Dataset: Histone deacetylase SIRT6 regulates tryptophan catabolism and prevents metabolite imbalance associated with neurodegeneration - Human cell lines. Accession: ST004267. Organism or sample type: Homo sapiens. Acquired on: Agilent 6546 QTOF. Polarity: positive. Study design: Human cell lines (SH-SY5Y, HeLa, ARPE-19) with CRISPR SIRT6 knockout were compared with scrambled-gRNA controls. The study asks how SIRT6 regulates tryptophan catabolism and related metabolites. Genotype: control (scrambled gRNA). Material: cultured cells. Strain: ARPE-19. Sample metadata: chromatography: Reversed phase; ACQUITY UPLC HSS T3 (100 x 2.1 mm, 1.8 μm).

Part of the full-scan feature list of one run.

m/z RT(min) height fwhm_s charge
870.323 7.09 2.5e6 8 1
870.466 7.09 2.0e6 8 1
761.408 7.09 6.7e5 8 2
761.283 7.09 6.5e5 8 2
761.533 7.09 6.2e5 8 1
761.157 7.09 5.6e5 8 2
246.170 7.14 5.5e6 6 1
258.112 7.16 5.5e5 6 2
515.218 7.16 4.9e5 5 1
874.327 7.16 4.6e5 9 -
873.328 7.16 4.5e5 9 -
873.183 7.16 2.5e5 9 -
764.664 7.16 1.8e5 8 2
764.539 7.16 1.7e5 8 2
873.758 7.18 8.4e5 8 1
873.615 7.18 8.4e5 8 1
873.901 7.18 8.1e5 8 -
874.044 7.18 7.1e5 8 -
873.472 7.18 6.9e5 8 1
874.186 7.18 6.0e5 8 -
764.789 7.18 1.7e5 8 -
190.107 7.20 2.0e5 5 -
171.099 7.26 1.3e6 6 1
265.154 7.26 3.4e5 6 1
149.117 7.26 3.4e5 6 1
393.209 7.28 6.3e5 5 1
388.253 7.28 3.1e5 5 1
245.186 7.30 4.1e6 5 1
174.022 7.30 3.1e5 6 1
171.099 7.39 6.3e5 6 -
362.241 7.43 9.9e5 5 1
340.259 7.43 3.3e5 5 1
266.138 7.45 6.8e5 5 1
377.145 7.45 3.5e5 6 1
437.235 7.47 5.7e5 5 1
432.280 7.47 2.9e5 5 1
245.186 7.51 1.0e6 6 1
209.128 7.53 2.7e5 5 1
140.068 7.57 1.8e5 29 1
180.065 7.60 1.1e6 5 1
202.047 7.60 3.0e5 5 1
481.261 7.62 4.7e5 5 1
476.305 7.62 2.3e5 5 1
175.034 7.62 1.8e5 8 1
335.108 7.66 3.2e7 6 -
336.110 7.66 1.3e7 5 -
337.105 7.66 2.0e6 6 1
357.087 7.66 1.3e6 6 1
258.170 7.68 3.8e5 5 1
260.131 7.72 5.0e5 6 1
414.225 7.74 1.0e6 5 1
436.206 7.74 4.9e5 5 1
525.287 7.74 3.6e5 5 1
219.112 7.78 2.0e5 5 -
118.086 7.83 8.0e5 118 1
569.313 7.85 2.3e5 5 1
260.185 7.89 2.2e5 6 -
120.055 7.91 2.3e5 5 -
279.170 7.95 1.9e5 6 1
281.095 7.97 1.2e6 5 1
830.507 7.97 2.3e5 10 -
276.126 7.97 1.9e5 6 -
905.916 7.97 1.7e5 10 -
766.777 7.99 2.2e5 10 -
766.700 7.99 2.1e5 10 -
766.622 7.99 2.0e5 10 -
830.423 7.99 1.9e5 10 3
766.854 7.99 1.8e5 10 -
381.100 8.01 4.3e5 5 2
260.185 8.03 3.1e5 5 1
194.081 8.08 7.3e6 5 1
216.063 8.08 1.9e6 6 1
991.189 8.08 7.3e5 15 1
991.126 8.08 6.7e5 15 1
991.377 8.08 6.3e5 15 1
991.440 8.08 5.5e5 15 1
232.037 8.08 5.1e5 6 1
933.002 8.08 4.9e5 15 1
933.179 8.08 3.6e5 15 1
76.039 8.08 3.4e5 6 -
409.136 8.08 3.4e5 5 -
991.627 8.08 2.6e5 14 1
387.154 8.08 2.5e5 5 -
990.937 8.08 2.4e5 14 1
932.765 8.08 2.4e5 14 -
933.296 8.08 2.2e5 14 1
881.224 8.08 1.9e5 14 -
431.118 8.08 1.9e5 5 -
881.168 8.08 1.8e5 14 -
991.315 8.10 7.2e5 15 1
991.252 8.10 7.2e5 16 1
991.063 8.10 5.5e5 15 2
932.943 8.10 4.7e5 15 -
933.061 8.10 4.6e5 15 1
932.884 8.10 4.4e5 14 -
933.120 8.10 4.2e5 15 1
991.000 8.10 4.1e5 14 2
932.824 8.10 3.5e5 14 -
933.237 8.10 2.8e5 15 1
881.280 8.10 1.9e5 14 -
